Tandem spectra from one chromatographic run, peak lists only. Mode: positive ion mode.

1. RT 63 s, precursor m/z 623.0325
strong (>30%): 477.989 540.006 558.015 623.032
medium (5-30%): 289.942 331.954 351.960 353.957 393.972 413.975 415.972 455.987 457.984 475.994 541.007
weak (<5%): 269.935 274.933 287.946 291.938 329.959 333.949 373.965 395.964 478.987 559.022

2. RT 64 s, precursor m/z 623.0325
strong (>30%): 477.989 540.007 558.017 623.033
medium (5-30%): 289.944 331.954 351.960 373.964 393.971 413.978 415.971 455.987 457.985 475.993 541.010
weak (<5%): 125.992 269.939 287.947 291.937 309.953 311.947 329.957 333.951 353.956 391.977 395.965 478.991 559.019

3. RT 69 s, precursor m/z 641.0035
strong (>30%): 602.019
medium (5-30%): 244.080 266.943 277.012 299.986 361.130 366.088 393.975 517.996 540.011 582.039 603.019 631.011
weak (<5%): 191.952 232.063 368.206 371.065 401.106 455.966 583.022

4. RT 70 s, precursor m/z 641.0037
strong (>30%): 602.023
medium (5-30%): 223.121 261.059 282.031 311.937 324.044 328.094 329.948 378.048 428.208 435.516 479.975 562.002 582.027 601.953 603.025
weak (<5%): 346.102 357.160 366.934 415.972 482.038

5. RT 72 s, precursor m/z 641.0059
strong (>30%): 602.022
medium (5-30%): 540.005 582.007 603.027 622.035 637.952 641.003
weak (<5%): 120.992 126.061 204.147 213.115 230.046 293.071 352.030 357.116 373.167 374.950 393.961 435.064 455.995 468.997 481.172 489.120 522.293 538.003 562.003 623.038 639.135

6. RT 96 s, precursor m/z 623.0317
strong (>30%): 477.989 540.006 558.017 623.032
medium (5-30%): 289.943 331.952 351.960 393.971 413.977 415.972 455.987 457.983 475.994 541.009
weak (<5%): 269.937 287.947 290.928 291.941 311.947 329.959 333.949 352.946 353.954 373.966 395.969 478.988 559.021

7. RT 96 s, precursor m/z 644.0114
strong (>30%): 602.018 644.005
medium (5-30%): 120.091 129.102 144.065 158.073 184.031 188.100 189.097 190.974 193.987 211.066 213.122 258.918 259.089 332.915 337.128 352.036 395.969 436.000 455.995 475.177 496.020 504.763 539.025 540.005 558.005 564.142 582.016 583.286 599.891 599.966 603.037 604.035 639.982 640.992

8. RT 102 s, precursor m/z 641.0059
strong (>30%): 602.022
medium (5-30%): 120.083 204.977 293.107 310.694 318.977 350.901 353.179 439.168 463.081 479.070 484.998 518.003 539.990 562.005 582.008 592.256 597.147 603.026 630.982 637.973 641.012
weak (<5%): 213.112 273.976 275.140

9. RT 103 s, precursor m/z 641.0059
strong (>30%): 602.024
medium (5-30%): 132.104 162.071 215.084 373.241 540.004 567.969 591.170 603.035 622.043 637.968
weak (<5%): 276.049 279.093 314.962 326.167 453.181 483.941 562.000 601.960

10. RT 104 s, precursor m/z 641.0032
strong (>30%): 602.017
medium (5-30%): 125.994 164.927 213.122 269.135 290.104 337.225 339.141 455.972 507.242 518.016 539.996 582.020 603.013 604.022 621.988 640.998
weak (<5%): 189.001 244.057 308.141 485.653 524.174 567.916 622.038 623.022

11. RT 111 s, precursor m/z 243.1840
strong (>30%): 102.094 123.118
medium (5-30%): 95.073 102.071 103.096 128.101 149.028 184.105 216.969 241.163
weak (<5%): 98.955 127.074 177.087 184.147 202.108 209.104 211.929 217.034 233.045

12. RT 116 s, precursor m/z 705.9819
strong (>30%): 602.019 644.011 705.990
medium (5-30%): 186.134 218.038 245.096 310.181 328.178 376.090 456.012 494.053 505.243 557.129 568.059 579.172 582.010 583.014 604.036 623.023 637.971 644.901 645.027

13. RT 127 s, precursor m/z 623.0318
strong (>30%): 477.989 540.006 558.015 623.032
medium (5-30%): 289.944 331.954 351.960 393.970 413.977 415.972 455.988 457.984 475.993 541.008
weak (<5%): 125.992 287.948 290.927 291.939 329.959 333.950 349.964 352.945 353.958 371.967 373.964 391.972 395.967 411.981 478.988 559.019

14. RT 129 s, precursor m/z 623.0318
strong (>30%): 477.988 540.005 558.016 623.031
medium (5-30%): 289.942 331.953 351.960 353.955 393.970 413.976 415.973 455.988 457.986 475.992 541.010
weak (<5%): 125.992 269.935 287.947 290.929 291.938 329.958 373.965 395.967 478.987 559.016

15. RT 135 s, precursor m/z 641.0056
strong (>30%): 602.017
medium (5-30%): 132.098 161.090 197.139 203.064 234.121 262.139 286.107 291.119 366.131 397.017 417.037 454.118 482.990 498.199 509.507 517.995 537.192 538.071 539.995 554.292 581.077 582.031 596.292 603.015 603.962 622.024 637.977 639.391

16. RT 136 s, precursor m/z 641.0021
strong (>30%): 602.021
medium (5-30%): 136.074 183.104 200.039 201.036 210.098 215.124 221.047 235.141 238.074 268.122 300.981 321.166 322.194 326.179 331.099 334.097 360.056 361.113 395.258 430.202 456.216 468.262 518.011 522.189 540.181 570.213 582.024 593.964 601.950 603.031 635.972 639.300 641.008

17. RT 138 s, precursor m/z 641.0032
strong (>30%): 602.023
medium (5-30%): 175.151 180.982 313.187 315.107 513.768 518.000 582.024 603.029 641.009
weak (<5%): 168.057 197.136 203.098 216.131 275.118 301.082 327.143 341.151 397.174 399.064 400.102 403.208 410.168 436.218 438.028 458.207 539.019 545.053 568.235 601.925 625.339 639.332

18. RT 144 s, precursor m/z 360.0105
strong (>30%): 101.063 103.039 112.115 116.110 129.107 131.071 146.117 157.137 176.080 179.068 181.062 183.113 184.172 189.109 197.126 198.093 198.133 200.134 203.142 211.099 213.120 215.138 216.099 242.151 243.141 259.151 260.105 305.154
medium (5-30%): 131.045 136.045 147.115 163.083 184.118 201.123 214.159 358.206

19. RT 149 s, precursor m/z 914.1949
strong (>30%): 293.171
medium (5-30%): 291.156 294.175 644.007
weak (<5%): 295.179

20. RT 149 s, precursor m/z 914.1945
strong (>30%): 293.173 644.008
medium (5-30%): 291.155 294.175
weak (<5%): 643.954 645.008

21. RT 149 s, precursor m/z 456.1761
strong (>30%): 178.052 220.098 438.164 439.169 456.177
medium (5-30%): 116.073 129.103 130.085 151.039 162.085 163.116 169.134 183.153 185.073 201.125 206.084 213.089 213.123 215.026 218.082 221.099 223.110 226.119 228.099 230.124 248.096 257.122 275.132 310.173 328.081 394.199 410.169 420.155 438.115 440.180 454.229

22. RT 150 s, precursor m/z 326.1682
strong (>30%): 136.074 180.103 183.149 215.141 229.155 265.086 326.168
medium (5-30%): 95.056 110.074 111.068 112.085 140.083 141.093 158.108 165.098 168.012 179.065 181.133 193.088 195.105 196.102 198.125 208.143 211.158 218.147 221.063 229.827 233.113 234.077 244.170 253.164 270.098 280.218 282.143 284.281 323.165

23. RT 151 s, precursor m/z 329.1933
strong (>30%): 116.110 136.075 185.164 327.173 329.196
medium (5-30%): 95.054 109.073 116.088 117.111 119.050 120.084 123.122 129.103 137.082 140.048 150.031 155.064 155.120 159.076 166.085 171.018 183.116 187.048 187.071 187.148 210.921 214.092 217.072 229.151 237.134 245.064 256.043 269.136 270.158 291.107 309.166

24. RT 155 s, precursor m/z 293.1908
strong (>30%): 102.093 202.108
medium (5-30%): 123.118 145.051 193.141 203.112 228.122
weak (<5%): 103.098 120.082 124.120 128.106 146.055 162.075 229.123 284.183

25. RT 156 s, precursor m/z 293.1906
strong (>30%): 202.108
medium (5-30%): 102.093 123.118 145.051 193.137 203.113
weak (<5%): 103.096 120.080 146.054 184.173 228.125 284.184

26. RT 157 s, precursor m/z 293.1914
strong (>30%): 102.092 202.107
medium (5-30%): 120.084 123.119 145.048 203.110 228.125
weak (<5%): 110.071 124.120 128.107 146.053 162.085 177.097 180.102 193.138 200.085 225.100 291.134

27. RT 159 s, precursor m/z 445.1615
strong (>30%): 206.082 301.119 343.127 383.159 445.160
medium (5-30%): 102.094 136.080 143.120 144.069 159.090 161.090 173.128 178.048 185.098 186.126 197.128 200.146 201.116 207.082 217.094 220.093 221.099 228.138 229.121 238.097 250.071 253.100 267.137 282.103 284.122 303.127 315.098 341.124 384.161 385.138 427.151

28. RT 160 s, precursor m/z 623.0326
strong (>30%): 477.989 540.006 558.017 623.032
medium (5-30%): 287.949 289.944 331.953 351.961 353.955 393.970 413.977 415.973 455.989 457.984 475.993 541.008
weak (<5%): 125.993 269.936 290.926 291.941 309.954 329.957 333.949 352.946 373.964 395.966 478.986

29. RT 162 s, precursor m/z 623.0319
strong (>30%): 477.989 540.006 558.017 623.032
medium (5-30%): 289.944 331.954 351.960 353.955 393.970 413.977 415.971 455.987 457.982 475.993 478.985 541.009
weak (<5%): 269.935 287.948 291.939 329.957 333.951 352.942 373.963 391.973 559.022

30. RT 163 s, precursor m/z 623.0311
strong (>30%): 477.988 540.005 558.016 623.032
medium (5-30%): 289.942 331.953 351.961 393.970 413.976 415.970 455.987 457.982 475.994 478.987 541.008
weak (<5%): 125.993 269.936 287.948 290.928 291.940 329.956 333.949 352.943 353.956 373.963 395.969 559.020

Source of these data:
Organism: Trachymyrmex septentrionalis fungus garden
Mass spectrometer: maXis
Sample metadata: extract: dichloromethane:methanol 2:1; method: C18 reversed phase, ESI positive, maXis Q-TOF; material: fungus garden
Title: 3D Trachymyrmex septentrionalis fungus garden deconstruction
